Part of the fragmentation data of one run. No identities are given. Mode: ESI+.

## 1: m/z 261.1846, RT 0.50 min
261.1844 100
149.0234 25
205.1249 13
87.0449 3
116.0535 3
150.0274 2
206.7926 2

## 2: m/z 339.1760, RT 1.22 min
279.1423 100
219.1101 31
280.1452 14
176.1048 4
181.0834 4
279.1003 3
220.1171 3
279.2085 3
114.0676 2
281.1514 1

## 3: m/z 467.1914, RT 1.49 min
305.1569 100
306.1652 15
139.0406 12
449.1848 11
287.1293 5
155.0719 5
85.0298 3
140.0700 3
123.0453 3
135.1331 3

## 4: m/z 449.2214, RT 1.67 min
389.1887 100
449.2209 54
346.1829 48
390.1918 22
347.1867 10
331.1719 9
372.1624 5
391.1945 3
171.0623 3
155.0676 3
371.1652 2
127.0364 2
287.1459 2
261.1293 2
243.1194 2
348.1884 1
111.0417 1
83.0109 1

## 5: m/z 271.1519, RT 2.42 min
271.1515 100
193.1225 5
211.0753 5
99.0444 4
135.0805 4
97.0652 4
183.0826 4
114.0662 4
165.0697 4
235.1367 4
123.0805 4
95.0859 3
217.1220 3
175.1116 3
253.1479 3
81.0704 3
85.0289 3
159.0804 3

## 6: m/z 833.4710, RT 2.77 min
833.4701 100

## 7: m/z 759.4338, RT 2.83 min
759.4327 100
89.0612 1

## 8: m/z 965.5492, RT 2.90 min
965.5485 100
964.5585 1

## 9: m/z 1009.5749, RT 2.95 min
1009.5746 100

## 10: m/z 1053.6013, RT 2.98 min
1053.6010 100

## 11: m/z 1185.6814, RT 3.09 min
1185.6796 100

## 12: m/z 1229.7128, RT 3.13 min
1229.7061 100
181.0499 1
89.0605 1
578.1136 1
834.4597 1
81.0343 1
315.6768 1
495.7379 1
172.1414 1

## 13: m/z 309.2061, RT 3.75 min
309.2096 100
291.2001 95
107.0858 92
205.1223 78
125.0961 75
93.0703 68
95.0869 66
99.0445 65
123.0821 61
81.0704 55
127.1118 55
223.1362 54
121.1028 54
133.1030 48
109.1014 47
137.0959 47
293.2155 46
109.0650 45

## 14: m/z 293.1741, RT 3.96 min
293.1776 100
95.0859 60
233.1324 60
107.0857 57
105.0701 56
99.0444 52
91.0546 48
81.0704 45
93.0702 45
119.0856 43
133.1011 42
275.2046 41
121.1027 40
123.0820 39
109.1014 38
99.0809 38
147.1166 35
149.0960 34

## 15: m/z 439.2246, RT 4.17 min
439.2279 100
125.0963 11
95.0860 10
89.0602 10
157.1221 10
211.0974 10
227.1311 9
109.1015 9
149.0961 8
107.0869 8
95.0495 8
109.0651 8
81.0704 8
163.1116 7
93.0703 7
121.1013 7
251.1253 7
267.1205 7

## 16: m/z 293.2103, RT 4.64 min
275.2002 100
95.0859 67
151.1116 65
107.0857 63
93.0703 59
81.0704 54
133.1012 46
149.0960 45
95.0496 44
121.1013 43
109.1014 43
99.0809 42
277.2202 41
119.0857 40
163.1116 37
107.0495 36
137.0961 36
105.0702 34

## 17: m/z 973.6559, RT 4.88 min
268.2630 100
269.2663 19
371.3262 13
372.3295 3

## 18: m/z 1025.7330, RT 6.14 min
1025.7312 100
89.0602 2
311.2937 2
117.0913 1
173.1535 1
115.1120 1
309.2780 1
133.0860 1
174.1567 1
87.0446 1
116.1164 1

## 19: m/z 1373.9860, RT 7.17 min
1373.9797 100
115.1131 5
173.1554 4
117.0923 4
174.1586 3
643.9622 3
1212.2349 3
1026.7797 2
216.9943 2
238.1620 2
403.0589 2
78.8991 2

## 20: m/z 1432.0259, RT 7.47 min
1432.0239 100
277.5012 3
106.2713 3
274.3960 3
299.5630 3
166.9473 3
244.4254 3
116.0152 3
82.3543 2
88.6627 2
125.4515 2

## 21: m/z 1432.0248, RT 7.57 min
1432.0238 100
173.1543 1
655.5239 1
271.1587 1
692.9328 1
427.0938 1
318.0483 1
414.8462 1
294.1268 1
117.0915 1
336.6646 1
263.0265 1
75.0694 1

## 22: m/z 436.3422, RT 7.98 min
149.0252 100
167.0354 11
266.9145 11
248.9040 9
150.0282 8
318.8000 5
357.7519 5
133.0869 5
120.8668 4

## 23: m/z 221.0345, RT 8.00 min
198.0184 100
200.0165 28
178.1227 14
221.0349 12
154.0308 9
119.0494 9
90.9781 9
111.9687 9
139.9632 8
157.9740 8
199.0218 7
198.9804 5
163.0409 5
129.9807 4
153.9821 4
135.0455 3
156.0287 3
84.9605 2

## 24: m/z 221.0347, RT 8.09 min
198.0184 100
200.0166 31
90.9771 10
154.0287 10
221.0344 10
178.1251 9
199.0217 8
119.0495 7
157.9742 4
197.9926 3
111.9696 3
163.0409 3
139.9649 3
135.0454 2
91.0555 2
156.0275 2
174.9858 1
198.9808 1

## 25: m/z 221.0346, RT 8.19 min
198.0183 100
200.0164 32
221.0342 11
154.0286 10
90.9770 9
199.0220 7
178.1249 6
119.0506 4
156.0286 3
163.0410 2
180.0106 2
174.9868 2
91.0554 1
157.9753 1

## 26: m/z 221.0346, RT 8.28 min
198.0184 100
200.0164 32
221.0342 9
90.9771 8
154.0286 7
199.0215 6
178.1222 5
119.0494 4
197.9935 3
156.0287 2
174.9863 2
180.0094 1
163.0398 1

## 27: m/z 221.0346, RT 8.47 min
198.0184 100
200.0166 27
154.0285 10
221.0344 9
90.9771 9
199.0219 5
178.1228 5
119.0494 5
156.0287 3
197.9927 3
163.0408 2
180.0092 2
91.0552 1
135.0450 1

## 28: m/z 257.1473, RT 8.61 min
140.0680 100
234.9556 15
257.1507 14
253.8847 11
217.9612 5
194.9454 5
141.0728 4
95.0865 4
197.8925 3
215.9045 3
81.0710 3
228.9180 3
207.8770 2
106.0204 2
205.8486 2
84.9602 2
200.9238 2
125.8790 2

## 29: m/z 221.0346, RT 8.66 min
198.0184 100
200.0165 31
90.9771 14
154.0286 10
221.0348 9
119.0493 8
178.1225 8
163.0389 6
199.0215 6
174.9867 3
156.0283 2
91.0555 1

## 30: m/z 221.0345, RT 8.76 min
198.0184 100
200.0165 33
90.9771 13
154.0287 10
221.0349 10
119.0496 7
199.0224 7
178.1224 6
163.0410 4
174.9878 3
156.0279 2
135.0452 1
208.0163 1
180.0084 1

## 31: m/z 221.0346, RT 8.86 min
198.0184 100
200.0165 32
90.9771 18
154.0288 12
178.1223 9
221.0348 9
119.0493 8
199.0217 7
163.0412 5
135.0450 3
174.9867 3
156.0283 2
91.0555 2
161.0979 1
165.0557 1
95.0865 1

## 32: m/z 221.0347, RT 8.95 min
198.0184 100
200.0165 34
90.9771 16
178.1225 10
154.0286 10
221.0347 10
119.0493 9
199.0228 7
163.0410 5
174.9871 4
135.0452 2
156.0284 2
91.0554 2
161.0971 1
165.0559 1
198.9791 1
182.0090 1

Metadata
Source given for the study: environmental samples
Acquired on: Q Exactive
Sample: setting: roommates apartment; material: surface swab; extract: 50% ethanol swab
Study: MS Human Habitat Group 4
Keywords: Room, floor, furniture, environment
